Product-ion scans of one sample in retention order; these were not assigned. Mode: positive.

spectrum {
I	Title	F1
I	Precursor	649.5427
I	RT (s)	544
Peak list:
(117.0894; 186),
(131.0740; 157),
(133.0869; 164),
(173.1521; 293),
(231.1885; 157),
(309.1714; 178),
(311.3028; 171),
(337.1036; 842),
(338.1068; 178),
(343.2918; 186),
(365.1300; 228),
(371.2950; 164),
(637.9465; 314),
(638.4236; 171),
(640.9879; 271),
(641.9891; 164),
(645.9460; 999),
(646.4603; 642),
(646.9629; 821),
(647.1083; 193),
(647.4550; 343),
(647.7963; 178)
}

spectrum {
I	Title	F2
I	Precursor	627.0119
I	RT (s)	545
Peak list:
(115.1110; 292),
(117.0899; 156),
(173.1532; 999),
(174.1567; 135),
(175.1315; 149),
(214.1542; 138),
(231.1940; 464),
(232.1977; 124),
(233.1737; 311),
(243.1737; 220),
(269.7182; 376),
(270.2216; 234),
(272.1947; 177),
(289.2356; 171),
(291.2155; 151),
(298.7402; 410),
(299.2412; 160),
(301.2181; 254),
(327.7598; 297),
(328.2643; 112),
(347.2768; 87),
(356.7819; 108)
}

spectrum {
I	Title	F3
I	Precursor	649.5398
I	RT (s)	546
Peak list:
(117.0924; 186),
(121.0772; 194),
(133.0846; 294),
(173.1544; 341),
(184.8957; 201),
(273.1078; 225),
(337.1052; 983),
(337.7153; 186),
(348.2917; 263),
(442.3157; 194),
(638.4435; 186),
(640.0419; 186),
(640.9847; 271),
(641.9900; 201),
(645.9510; 999),
(646.4560; 650),
(646.8806; 194),
(646.9525; 806),
(647.1081; 186),
(647.4481; 596),
(647.6718; 201),
(647.9578; 263)
}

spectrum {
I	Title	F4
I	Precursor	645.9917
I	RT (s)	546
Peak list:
(134.0911; 343),
(226.9508; 328),
(231.1944; 403),
(239.1017; 403),
(280.2342; 343),
(313.2785; 373),
(353.2723; 328),
(370.3340; 328),
(406.7865; 328),
(412.3793; 388),
(637.4454; 507),
(637.9431; 999),
(640.9947; 447),
(641.5338; 343),
(641.9562; 671),
(642.4486; 686),
(642.8014; 417),
(642.9659; 522),
(643.4864; 462),
(643.9966; 417),
(644.1429; 716),
(644.4603; 417)
}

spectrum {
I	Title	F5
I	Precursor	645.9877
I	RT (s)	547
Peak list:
(115.1140; 442),
(173.1544; 999),
(231.1997; 428),
(282.9533; 442),
(287.1929; 385),
(307.2378; 400),
(312.7583; 357),
(325.2712; 371),
(337.1035; 457),
(365.1399; 471),
(467.2395; 385),
(483.3630; 328),
(637.3972; 513),
(639.9345; 328),
(641.3256; 414),
(641.9462; 870),
(642.4456; 585),
(642.4786; 756),
(642.9399; 485),
(643.1337; 357),
(643.4860; 870),
(644.4796; 856)
}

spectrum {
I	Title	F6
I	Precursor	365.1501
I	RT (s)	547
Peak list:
(151.1004; 999),
(156.0484; 512),
(162.9961; 487),
(228.9290; 640)
}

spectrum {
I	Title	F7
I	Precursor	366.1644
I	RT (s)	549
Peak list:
(105.0340; 807),
(141.1245; 999),
(142.1182; 730),
(149.1354; 730),
(184.8822; 922),
(184.9823; 769),
(238.0484; 730),
(240.8819; 769),
(243.0981; 884),
(244.1079; 845),
(256.9045; 730),
(282.8195; 730),
(296.1805; 769),
(324.8373; 845),
(363.0283; 884),
(364.2529; 730)
}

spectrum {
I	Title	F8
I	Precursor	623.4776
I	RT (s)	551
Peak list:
(133.0869; 150),
(135.1152; 92),
(171.1364; 104),
(173.1553; 154),
(174.1536; 92),
(193.1557; 100),
(269.7196; 96),
(298.7384; 108),
(309.1259; 96),
(327.7606; 237),
(337.1055; 154),
(347.2796; 108),
(381.2834; 100),
(418.2867; 96),
(606.9426; 96),
(612.4703; 112),
(617.8017; 108),
(619.9373; 108),
(620.4666; 533),
(620.6206; 96),
(620.9649; 999),
(621.4636; 508)
}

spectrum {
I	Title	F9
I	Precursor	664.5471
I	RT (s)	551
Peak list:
(171.1321; 436),
(199.1736; 436),
(227.2025; 381),
(231.1944; 581),
(259.9151; 400),
(265.2695; 381),
(284.8123; 400),
(311.2924; 799),
(367.2642; 418),
(406.3254; 400),
(491.3288; 400),
(559.4065; 472),
(575.8998; 381),
(627.9775; 400),
(628.4061; 418),
(655.9958; 999),
(656.4872; 400),
(657.4910; 400),
(659.4154; 381),
(661.4600; 418),
(662.1650; 418),
(662.4535; 599)
}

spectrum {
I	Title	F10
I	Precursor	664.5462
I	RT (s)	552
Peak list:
(115.0759; 383),
(115.1125; 632),
(173.1541; 632),
(201.1277; 399),
(231.1916; 683),
(233.1735; 616),
(247.2490; 416),
(285.2486; 383),
(311.2939; 699),
(327.7570; 366),
(411.1044; 383),
(528.3582; 449),
(529.2681; 383),
(655.9915; 999),
(656.5038; 866),
(656.9333; 399),
(657.0042; 483),
(657.4955; 533),
(661.4761; 383),
(661.8344; 466),
(662.4850; 416),
(662.5356; 383)
}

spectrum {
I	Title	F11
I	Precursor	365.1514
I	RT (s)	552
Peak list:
(150.9619; 904),
(226.9418; 904),
(229.9588; 999),
(243.0992; 809),
(342.1065; 999)
}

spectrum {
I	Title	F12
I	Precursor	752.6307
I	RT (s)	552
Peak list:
(198.9962; 62),
(199.1690; 65),
(216.8406; 62),
(227.2004; 999),
(228.2024; 124),
(229.1996; 72),
(270.2339; 85),
(298.7384; 72),
(319.1932; 62),
(324.3143; 65),
(327.0771; 91),
(355.1168; 69),
(365.1340; 124),
(366.1381; 62),
(390.4177; 69),
(477.2670; 75),
(494.3300; 85),
(615.4506; 65),
(620.4521; 78),
(640.4343; 72),
(703.8256; 69),
(749.5507; 118)
}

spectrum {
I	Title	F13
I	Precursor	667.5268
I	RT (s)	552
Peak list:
(115.1102; 109),
(117.0888; 144),
(159.1356; 68),
(175.1303; 95),
(231.1957; 103),
(261.2020; 76),
(298.7350; 73),
(311.2943; 95),
(319.2536; 76),
(403.2254; 79),
(427.2759; 76),
(655.9947; 76),
(656.4959; 201),
(658.4681; 68),
(658.9763; 111),
(664.0079; 73),
(664.5066; 999),
(665.0109; 730),
(665.4327; 87),
(665.5176; 505),
(665.7986; 130),
(666.0167; 149)
}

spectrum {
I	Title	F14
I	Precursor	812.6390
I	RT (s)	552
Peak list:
(101.0763; 75),
(115.0769; 81),
(115.1143; 69),
(117.0932; 105),
(147.0956; 69),
(173.1481; 78),
(176.1375; 72),
(177.1469; 66),
(186.1224; 66),
(221.1183; 72),
(233.1750; 117),
(356.7710; 78),
(365.1359; 233),
(391.1291; 72),
(804.0725; 87),
(809.3765; 75),
(809.6148; 512),
(809.9489; 75),
(810.1161; 999),
(810.2957; 72),
(810.6221; 422),
(811.1236; 239)
}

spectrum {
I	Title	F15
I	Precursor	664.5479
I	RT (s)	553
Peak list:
(115.0731; 195),
(115.1104; 518),
(116.1171; 315),
(117.0881; 450),
(173.1516; 563),
(174.1615; 195),
(175.1301; 233),
(197.9207; 195),
(199.1702; 210),
(233.1682; 195),
(241.1999; 218),
(348.3087; 203),
(365.8027; 210),
(405.3209; 218),
(564.4426; 203),
(655.9940; 999),
(656.1471; 203),
(656.5022; 518),
(656.8485; 240),
(657.0032; 466),
(662.4669; 330),
(662.5043; 233)
}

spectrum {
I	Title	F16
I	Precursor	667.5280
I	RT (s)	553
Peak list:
(117.0914; 121),
(118.0987; 45),
(173.1544; 124),
(175.1327; 48),
(231.1992; 42),
(233.1743; 96),
(234.1808; 48),
(269.7178; 87),
(311.2254; 54),
(367.2643; 56),
(655.9952; 155),
(656.4924; 127),
(657.0008; 65),
(657.4924; 50),
(658.4663; 54),
(658.9791; 107),
(659.4649; 59),
(664.5101; 999),
(665.0118; 752),
(665.5152; 287),
(665.7870; 45),
(666.0135; 202)
}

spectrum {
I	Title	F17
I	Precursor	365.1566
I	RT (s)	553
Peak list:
(105.0320; 636),
(107.9659; 727),
(112.0907; 454),
(129.9837; 500),
(141.1138; 999),
(195.1253; 545),
(243.0990; 341),
(249.9889; 590),
(251.8565; 500),
(254.2760; 454)
}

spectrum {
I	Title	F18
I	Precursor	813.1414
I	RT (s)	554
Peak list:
(115.0805; 104),
(115.1114; 277),
(117.0907; 327),
(173.1549; 369),
(174.1592; 104),
(175.1310; 138),
(210.1250; 96),
(231.1920; 138),
(255.2323; 142),
(283.2578; 146),
(320.1854; 92),
(347.2849; 88),
(365.1332; 169),
(797.5945; 92),
(801.1225; 96),
(802.0913; 92),
(809.6162; 999),
(810.1170; 957),
(810.5359; 92),
(810.6212; 773),
(811.1152; 384),
(811.6189; 146)
}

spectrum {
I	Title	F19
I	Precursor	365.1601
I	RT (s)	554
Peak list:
(129.9815; 799),
(229.1337; 759),
(243.0994; 559),
(244.8542; 879),
(263.1337; 839),
(285.1247; 839),
(294.3394; 999),
(319.2895; 759)
}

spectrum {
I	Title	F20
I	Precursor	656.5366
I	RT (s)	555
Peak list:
(115.1104; 378),
(117.0909; 267),
(173.1534; 999),
(231.1983; 480),
(233.1760; 276),
(243.1756; 335),
(250.2044; 175),
(269.7190; 422),
(272.1950; 291),
(289.2391; 184),
(291.2189; 170),
(298.7393; 155),
(301.2185; 199),
(301.7206; 189),
(309.2320; 175),
(327.7614; 286),
(328.2606; 175),
(356.7834; 359),
(394.8077; 180),
(405.3196; 189),
(443.8434; 180),
(653.4843; 184)
}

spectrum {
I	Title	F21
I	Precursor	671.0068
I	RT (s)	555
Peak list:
(115.1105; 34),
(173.1534; 55),
(214.1531; 33),
(231.1962; 42),
(309.2787; 36),
(311.2225; 31),
(658.9770; 57),
(666.9884; 151),
(667.4905; 692),
(667.9927; 508),
(668.4921; 208),
(668.9923; 62),
(669.4655; 999)
}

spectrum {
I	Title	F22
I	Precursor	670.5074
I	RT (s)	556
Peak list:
(173.1540; 81),
(666.9867; 754),
(667.4904; 999),
(667.9925; 525),
(668.4923; 198),
(668.9929; 45)
}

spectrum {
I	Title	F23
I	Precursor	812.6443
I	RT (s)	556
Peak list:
(115.1099; 79),
(117.0887; 141),
(173.1537; 150),
(175.1309; 77),
(235.1888; 49),
(270.7177; 53),
(298.7383; 47),
(301.2280; 55),
(313.1903; 64),
(347.2777; 56),
(365.1310; 64),
(424.3318; 47),
(429.2863; 47),
(487.3195; 66),
(802.0967; 70),
(803.5620; 47),
(809.1002; 68),
(809.2755; 49),
(809.6138; 992),
(810.1144; 999),
(810.6146; 595),
(811.1158; 309)
}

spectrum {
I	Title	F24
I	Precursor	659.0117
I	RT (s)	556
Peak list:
(101.0963; 202),
(115.1132; 267),
(117.0907; 166),
(173.1533; 996),
(174.1560; 157),
(175.1328; 145),
(214.1543; 136),
(231.1948; 380),
(233.1744; 267),
(269.7191; 279),
(291.2111; 127),
(298.7416; 127),
(301.2165; 199),
(308.2525; 119),
(327.7607; 130),
(330.2452; 125),
(347.2760; 169),
(445.3165; 116),
(655.9963; 925),
(656.4983; 999),
(656.9966; 774),
(657.4985; 228)
}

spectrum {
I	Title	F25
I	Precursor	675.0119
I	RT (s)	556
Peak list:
(115.1125; 336),
(135.0805; 242),
(173.1519; 221),
(250.9044; 210),
(283.1036; 252),
(337.1061; 441),
(365.1340; 999),
(383.2540; 221),
(413.2637; 221),
(429.3619; 231),
(433.1769; 231),
(498.0277; 242),
(667.4505; 389),
(667.9816; 242),
(670.9749; 242),
(671.5159; 977),
(671.7198; 252),
(671.7610; 231),
(671.8177; 284),
(672.4781; 368),
(672.9725; 263),
(673.4884; 305)
}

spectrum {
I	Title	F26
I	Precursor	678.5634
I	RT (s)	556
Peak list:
(115.1114; 136),
(141.1126; 142),
(161.1180; 154),
(174.1562; 136),
(175.1441; 142),
(252.2730; 136),
(256.2229; 136),
(297.2841; 136),
(337.1056; 627),
(339.1087; 213),
(365.1336; 999),
(366.1382; 562),
(663.4495; 201),
(666.9650; 172),
(667.4639; 260),
(669.4354; 189),
(674.9705; 420),
(675.4760; 420),
(675.9708; 521),
(676.4755; 319),
(676.6646; 219),
(676.9835; 225)
}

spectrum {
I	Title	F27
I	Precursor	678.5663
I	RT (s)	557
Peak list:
(173.1522; 151),
(175.1357; 184),
(199.1672; 108),
(284.8021; 108),
(307.2410; 108),
(327.7569; 118),
(337.1042; 485),
(338.1065; 165),
(365.1351; 999),
(366.1372; 221),
(399.3303; 113),
(426.7540; 165),
(551.3360; 151),
(663.4592; 113),
(664.6534; 118),
(666.9606; 146),
(669.4285; 179),
(674.5981; 118),
(674.9725; 391),
(675.4786; 985),
(675.9777; 311),
(676.4772; 372)
}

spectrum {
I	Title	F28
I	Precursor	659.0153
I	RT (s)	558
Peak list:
(115.1113; 483),
(117.0911; 205),
(173.1529; 983),
(174.1578; 150),
(175.1319; 213),
(214.1546; 262),
(231.1965; 292),
(233.1732; 325),
(243.1745; 337),
(269.7176; 264),
(270.2197; 162),
(272.1966; 388),
(289.2347; 217),
(291.2216; 187),
(298.7397; 309),
(299.2416; 236),
(327.7628; 164),
(328.2595; 240),
(655.9958; 893),
(656.4971; 999),
(656.9970; 372),
(657.5047; 227)
}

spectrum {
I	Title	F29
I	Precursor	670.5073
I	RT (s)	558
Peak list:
(115.1119; 36),
(173.1537; 71),
(243.1741; 38),
(666.9883; 899),
(667.4908; 999),
(667.9919; 442),
(668.4940; 194),
(668.9960; 40)
}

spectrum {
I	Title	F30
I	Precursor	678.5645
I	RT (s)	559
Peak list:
(117.0927; 125),
(169.0284; 115),
(173.1511; 399),
(199.1665; 195),
(233.1778; 110),
(269.7210; 125),
(328.2431; 115),
(337.1070; 415),
(338.1072; 150),
(347.2778; 160),
(365.1358; 999),
(366.1362; 155),
(394.7785; 125),
(587.4555; 140),
(629.5129; 115),
(666.9717; 160),
(670.0081; 150),
(674.9754; 709),
(675.4779; 749),
(675.9822; 524),
(676.4814; 270),
(676.9817; 135)
}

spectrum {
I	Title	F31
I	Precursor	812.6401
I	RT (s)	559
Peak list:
(115.1110; 166),
(117.0905; 163),
(173.1543; 223),
(174.1556; 62),
(231.1954; 115),
(233.1754; 81),
(283.2712; 72),
(301.2177; 62),
(337.1073; 65),
(365.1378; 146),
(366.1433; 86),
(407.2998; 50),
(429.2783; 55),
(669.4711; 65),
(675.4692; 51),
(801.0787; 81),
(802.1062; 67),
(809.0420; 51),
(809.6151; 653),
(810.1149; 999),
(810.6186; 591),
(811.1182; 298)
}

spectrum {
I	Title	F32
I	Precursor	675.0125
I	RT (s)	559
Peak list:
(109.1050; 182),
(177.1178; 161),
(231.1966; 168),
(233.1687; 175),
(255.2310; 251),
(281.2534; 182),
(307.2620; 168),
(309.2773; 244),
(337.1071; 663),
(365.1376; 999),
(438.7896; 168),
(504.9600; 161),
(619.4621; 161),
(656.4889; 161),
(666.9633; 363),
(667.4683; 238),
(669.4238; 175),
(670.9714; 293),
(671.4760; 258),
(671.9745; 251),
(672.4836; 524),
(672.8335; 168)
}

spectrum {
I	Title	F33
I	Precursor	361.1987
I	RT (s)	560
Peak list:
(105.0333; 312),
(107.9669; 107),
(129.9858; 43),
(135.1198; 46),
(149.0576; 46),
(163.0747; 999),
(164.0779; 310),
(165.0802; 48),
(167.1056; 46),
(192.9428; 46),
(195.1252; 52),
(223.1747; 59),
(319.2820; 46),
(347.2814; 50)
}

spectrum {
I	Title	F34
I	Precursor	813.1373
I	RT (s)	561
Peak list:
(115.1119; 109),
(117.0911; 76),
(173.1516; 361),
(174.1527; 94),
(175.1278; 74),
(203.1629; 65),
(231.1924; 194),
(233.1770; 91),
(291.2229; 71),
(311.2209; 76),
(366.1410; 69),
(369.2583; 71),
(429.2732; 87),
(669.4545; 67),
(801.1030; 78),
(803.1956; 89),
(803.5957; 71),
(809.6143; 754),
(810.1146; 999),
(810.6166; 752),
(811.1212; 330),
(811.6193; 114)
}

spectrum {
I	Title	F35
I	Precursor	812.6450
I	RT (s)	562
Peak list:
(115.1095; 128),
(117.0906; 118),
(173.1522; 203),
(174.1621; 75),
(212.1816; 48),
(231.1962; 120),
(233.1754; 89),
(243.1736; 52),
(301.2175; 50),
(365.1348; 302),
(366.1407; 64),
(401.9806; 54),
(414.8211; 52),
(445.3067; 75),
(593.4021; 50),
(801.0987; 60),
(801.5999; 68),
(809.6146; 999),
(810.1175; 958),
(810.2671; 64),
(810.6204; 457),
(811.1197; 221)
}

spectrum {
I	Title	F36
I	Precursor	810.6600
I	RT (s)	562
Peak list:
(115.1098; 557),
(116.1213; 152),
(117.0884; 184),
(173.1540; 999),
(174.1556; 168),
(175.1340; 237),
(214.1548; 263),
(231.1955; 405),
(232.1985; 284),
(233.1750; 331),
(234.1806; 221),
(269.7186; 431),
(289.2394; 247),
(298.7399; 321),
(327.7548; 184),
(356.7763; 247),
(365.1343; 778),
(385.8011; 200),
(425.3054; 152),
(446.3303; 163),
(463.3678; 194),
(801.6096; 347)
}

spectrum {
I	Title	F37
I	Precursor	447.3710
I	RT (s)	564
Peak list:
(107.9687; 70),
(108.9639; 50),
(121.0298; 64),
(138.0989; 44),
(141.1127; 38),
(141.1619; 127),
(142.1654; 46),
(149.0236; 999),
(150.0253; 113),
(151.0287; 97),
(167.0346; 475),
(168.0340; 68),
(192.9422; 44),
(193.9440; 58),
(195.1178; 79),
(213.0166; 38),
(289.1842; 42),
(309.2877; 38),
(364.9894; 42),
(365.1385; 107),
(366.1501; 40),
(445.4511; 32)
}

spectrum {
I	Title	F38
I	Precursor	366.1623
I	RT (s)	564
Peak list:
(243.0979; 707),
(277.1873; 999),
(285.2689; 916)
}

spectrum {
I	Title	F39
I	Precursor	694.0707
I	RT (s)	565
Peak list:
(95.0545; 294),
(99.0835; 329),
(115.1125; 752),
(117.0920; 459),
(173.1537; 505),
(231.1992; 435),
(233.1754; 694),
(255.1683; 282),
(280.2642; 329),
(289.2452; 317),
(481.8956; 282),
(568.9459; 353),
(685.0239; 999),
(685.5148; 611),
(686.0206; 447),
(687.4938; 447),
(687.9874; 364),
(690.4614; 306),
(691.0833; 317),
(691.4944; 341),
(692.0455; 317),
(692.5317; 329)
}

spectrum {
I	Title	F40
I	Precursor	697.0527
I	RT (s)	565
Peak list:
(115.1106; 90),
(117.0896; 254),
(173.1535; 158),
(174.1520; 70),
(175.1321; 64),
(231.1957; 96),
(233.1780; 88),
(243.1771; 53),
(269.7196; 96),
(272.1979; 68),
(429.2793; 86),
(685.0207; 150),
(685.5205; 111),
(686.0221; 60),
(686.5190; 64),
(687.5036; 74),
(693.4658; 59),
(693.5308; 853),
(694.0341; 999),
(694.5383; 355),
(695.0310; 232),
(695.5370; 146)
}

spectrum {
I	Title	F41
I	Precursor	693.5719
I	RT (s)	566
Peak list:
(115.1104; 547),
(117.0905; 428),
(118.0944; 255),
(173.1527; 999),
(175.1320; 201),
(203.1659; 119),
(231.1965; 251),
(233.1744; 395),
(255.1518; 115),
(255.2408; 136),
(365.1491; 115),
(369.2626; 156),
(371.2326; 144),
(429.2752; 136),
(685.0256; 592),
(685.5231; 497),
(686.0223; 181),
(686.5307; 123),
(687.5059; 160),
(688.0098; 218),
(691.4736; 144),
(691.5306; 251)
}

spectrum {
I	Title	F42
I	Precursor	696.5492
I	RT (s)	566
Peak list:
(115.1113; 85),
(117.0913; 59),
(173.1528; 95),
(175.1313; 83),
(231.1956; 66),
(233.1748; 41),
(251.1850; 32),
(298.7419; 35),
(327.7585; 41),
(429.2882; 38),
(685.0235; 83),
(685.5167; 46),
(686.0142; 41),
(686.5179; 36),
(687.9910; 56),
(688.4892; 39),
(693.5325; 999),
(694.0331; 875),
(694.5345; 345),
(695.0309; 219)
}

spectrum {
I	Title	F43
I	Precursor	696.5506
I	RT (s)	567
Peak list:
(115.1102; 63),
(117.0907; 89),
(173.1523; 114),
(175.1335; 37),
(231.1948; 66),
(233.1728; 48),
(685.0225; 106),
(685.5192; 91),
(686.0215; 52),
(687.4936; 37),
(693.5314; 887),
(694.0347; 999),
(694.5358; 528),
(695.0344; 181)
}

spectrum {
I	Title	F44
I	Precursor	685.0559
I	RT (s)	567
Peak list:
(117.0917; 749),
(173.1541; 999),
(174.1580; 394),
(231.1941; 618),
(233.1739; 539),
(241.2030; 342),
(249.2069; 486),
(272.7039; 342),
(298.7408; 381),
(322.2555; 434),
(331.2108; 355),
(357.2784; 421),
(370.2653; 342),
(386.3010; 381),
(501.8893; 342),
(530.9071; 539),
(543.3859; 460),
(600.9723; 355),
(681.1883; 342),
(681.5204; 526),
(682.8333; 512),
(683.4362; 342)
}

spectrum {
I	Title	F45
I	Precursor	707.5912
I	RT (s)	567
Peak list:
(133.0863; 192),
(173.1507; 88),
(206.1409; 84),
(233.1841; 100),
(241.1351; 88),
(269.1403; 84),
(313.7503; 105),
(342.3127; 88),
(365.1328; 999),
(366.1365; 196),
(645.4659; 88),
(667.7381; 92),
(691.5065; 88),
(700.5386; 109),
(703.9946; 192),
(704.1953; 113),
(704.4960; 226),
(704.9987; 100),
(705.5120; 259),
(705.6019; 96),
(705.8898; 96),
(706.0300; 100)
}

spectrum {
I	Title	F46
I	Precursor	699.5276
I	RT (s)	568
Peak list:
(115.1133; 35),
(173.1552; 32),
(696.0096; 550),
(696.5114; 999),
(697.0120; 440),
(697.5127; 88),
(698.0143; 53)
}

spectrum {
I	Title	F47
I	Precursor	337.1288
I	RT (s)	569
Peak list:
(105.0279; 826),
(141.1104; 955),
(255.2058; 999),
(268.1627; 826),
(335.1312; 695),
(335.2090; 826)
}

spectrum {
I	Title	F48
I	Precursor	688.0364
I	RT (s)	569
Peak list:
(115.1112; 364),
(117.0911; 321),
(173.1538; 783),
(174.1560; 149),
(175.1307; 168),
(231.1940; 552),
(233.1730; 345),
(269.7163; 262),
(272.1955; 227),
(289.2374; 137),
(298.7373; 196),
(299.2478; 161),
(301.2267; 223),
(328.2651; 180),
(365.1396; 141),
(367.2632; 141),
(386.2982; 157),
(502.8983; 145),
(685.0138; 642),
(685.1353; 172),
(685.5230; 999),
(686.0225; 560)
}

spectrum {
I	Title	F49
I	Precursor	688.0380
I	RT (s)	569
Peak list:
(115.1121; 276),
(117.0903; 215),
(173.1534; 667),
(231.1939; 436),
(233.1746; 160),
(243.1732; 221),
(270.2217; 96),
(272.1941; 109),
(289.2341; 122),
(298.7389; 185),
(301.2207; 162),
(327.7616; 104),
(330.2413; 101),
(347.2741; 205),
(356.7826; 134),
(367.2680; 101),
(385.8038; 177),
(429.2796; 96),
(685.0197; 606),
(685.5214; 999),
(686.0328; 385),
(686.5228; 172)
}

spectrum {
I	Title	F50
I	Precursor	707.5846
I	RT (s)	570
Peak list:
(116.1107; 83),
(117.0896; 91),
(173.1554; 87),
(239.1754; 83),
(253.2181; 83),
(278.2872; 95),
(289.2382; 136),
(298.3056; 87),
(365.1354; 999),
(366.1415; 223),
(445.4824; 83),
(495.2498; 151),
(521.3303; 106),
(696.4659; 87),
(699.5458; 87),
(700.0331; 91),
(703.9977; 590),
(704.4910; 428),
(705.0012; 193),
(705.4716; 125),
(705.5207; 140),
(706.0107; 91)
}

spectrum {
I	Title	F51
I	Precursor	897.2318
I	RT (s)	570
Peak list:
(99.0775; 227),
(115.0735; 488),
(115.1109; 999),
(117.0885; 375),
(138.1035; 284),
(173.1537; 624),
(174.1546; 375),
(233.1755; 238),
(289.2415; 431),
(422.3341; 284),
(540.4086; 272),
(562.4482; 238),
(675.4816; 284),
(698.9856; 227),
(699.4703; 238),
(760.7687; 238),
(887.1816; 227),
(888.6685; 295),
(894.5861; 307),
(894.7301; 284),
(894.8371; 307),
(895.4438; 238)
}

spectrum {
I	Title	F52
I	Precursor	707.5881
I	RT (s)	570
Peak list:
(101.1003; 85),
(117.0912; 206),
(173.1555; 134),
(206.8893; 95),
(227.1994; 105),
(231.1950; 121),
(233.1736; 105),
(295.2744; 88),
(298.7453; 88),
(307.2527; 147),
(365.1351; 999),
(366.1393; 108),
(607.3997; 160),
(631.4761; 154),
(696.4817; 92),
(699.5755; 88),
(703.5056; 102),
(703.9932; 341),
(704.5010; 527),
(704.6019; 92),
(704.9939; 282),
(705.4976; 282)
}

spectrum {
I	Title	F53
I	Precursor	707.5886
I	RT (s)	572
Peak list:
(115.1157; 85),
(173.1524; 159),
(193.1584; 85),
(269.2477; 89),
(301.1038; 89),
(365.1346; 999),
(366.1385; 341),
(367.1411; 93),
(497.3713; 93),
(552.3455; 124),
(607.3999; 97),
(661.4385; 101),
(686.7877; 93),
(687.4841; 93),
(699.0276; 89),
(699.4597; 89),
(700.0224; 120),
(703.0104; 97),
(704.0006; 259),
(704.4998; 337),
(704.9995; 403),
(705.5074; 221)
}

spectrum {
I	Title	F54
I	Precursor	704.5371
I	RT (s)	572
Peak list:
(96.9556; 87),
(141.1079; 87),
(217.1569; 103),
(233.1723; 116),
(307.2585; 111),
(347.2185; 91),
(365.1361; 999),
(365.1998; 87),
(366.1390; 173),
(367.1346; 128),
(386.2881; 87),
(443.2862; 91),
(536.8602; 91),
(592.4824; 128),
(607.3766; 95),
(683.9667; 87),
(697.5103; 91),
(697.9724; 87),
(700.7274; 111),
(701.5403; 165),
(703.0105; 91)
}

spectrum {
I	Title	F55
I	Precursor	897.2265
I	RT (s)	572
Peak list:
(108.0868; 403),
(117.0906; 967),
(117.1240; 355),
(118.0932; 339),
(157.1205; 339),
(161.1180; 339),
(173.1544; 999),
(174.1508; 339),
(175.1298; 500),
(185.1364; 339),
(204.1503; 371),
(231.1955; 613),
(232.1963; 548),
(235.1584; 355),
(244.9472; 387),
(269.7242; 419),
(455.2115; 387),
(478.3316; 355),
(621.4825; 387),
(699.9908; 355),
(870.4608; 403),
(894.6675; 419)
}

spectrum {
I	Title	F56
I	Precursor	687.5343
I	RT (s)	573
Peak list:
(115.1108; 431),
(117.0909; 180),
(118.0965; 146),
(173.1539; 472),
(175.1328; 136),
(214.1553; 190),
(231.1957; 245),
(232.1801; 143),
(233.1754; 404),
(250.1964; 153),
(269.7190; 248),
(272.1949; 204),
(289.2310; 262),
(291.2184; 200),
(298.7439; 360),
(307.7400; 150),
(327.7615; 173),
(347.2783; 133),
(386.3038; 156),
(685.0195; 999),
(685.5217; 982),
(686.0217; 350)
}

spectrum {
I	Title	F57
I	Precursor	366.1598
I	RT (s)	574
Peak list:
(107.9617; 538),
(129.9859; 486),
(214.9651; 564),
(243.1062; 999),
(305.1989; 564),
(321.2674; 486)
}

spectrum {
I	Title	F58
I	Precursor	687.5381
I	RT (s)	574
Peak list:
(115.1113; 235),
(116.1140; 137),
(173.1519; 615),
(174.1572; 129),
(214.1552; 223),
(231.1921; 384),
(233.1758; 439),
(251.1834; 161),
(269.7189; 325),
(289.2365; 180),
(291.2146; 192),
(301.2129; 137),
(327.7559; 317),
(347.2832; 145),
(349.2591; 129),
(366.2907; 121),
(415.3218; 141),
(684.9548; 121),
(685.0185; 999),
(685.1528; 133),
(685.5182; 501),
(686.0139; 282)
}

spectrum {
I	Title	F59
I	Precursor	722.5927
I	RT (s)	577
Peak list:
(115.1133; 382),
(177.1151; 235),
(203.1460; 255),
(233.1738; 353),
(283.2634; 999),
(294.1924; 245),
(371.2413; 323),
(380.9496; 264),
(551.4925; 245),
(685.4443; 264),
(708.0198; 225),
(709.5177; 235),
(711.4868; 274),
(714.0417; 421),
(714.5385; 382),
(715.8496; 255),
(718.6212; 274),
(719.7114; 225),
(719.8735; 235),
(720.2188; 490),
(720.6351; 343),
(720.9009; 245)
}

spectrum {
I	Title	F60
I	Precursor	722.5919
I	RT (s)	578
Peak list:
(115.1093; 742),
(117.0922; 723),
(173.1513; 999),
(174.1483; 285),
(175.1308; 333),
(215.1663; 333),
(233.1747; 685),
(269.7158; 457),
(283.2669; 266),
(283.3177; 238),
(365.1333; 276),
(385.8037; 238),
(636.4003; 228),
(641.5768; 228),
(712.0298; 238),
(714.0430; 742),
(714.5405; 390),
(715.0536; 380),
(718.2877; 409),
(720.2235; 380),
(720.5503; 247),
(720.8636; 409)
}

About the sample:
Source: Homo sapiens
MS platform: maXis
Preparation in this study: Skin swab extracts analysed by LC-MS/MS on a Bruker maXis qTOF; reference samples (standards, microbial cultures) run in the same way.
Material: skin swab
Study: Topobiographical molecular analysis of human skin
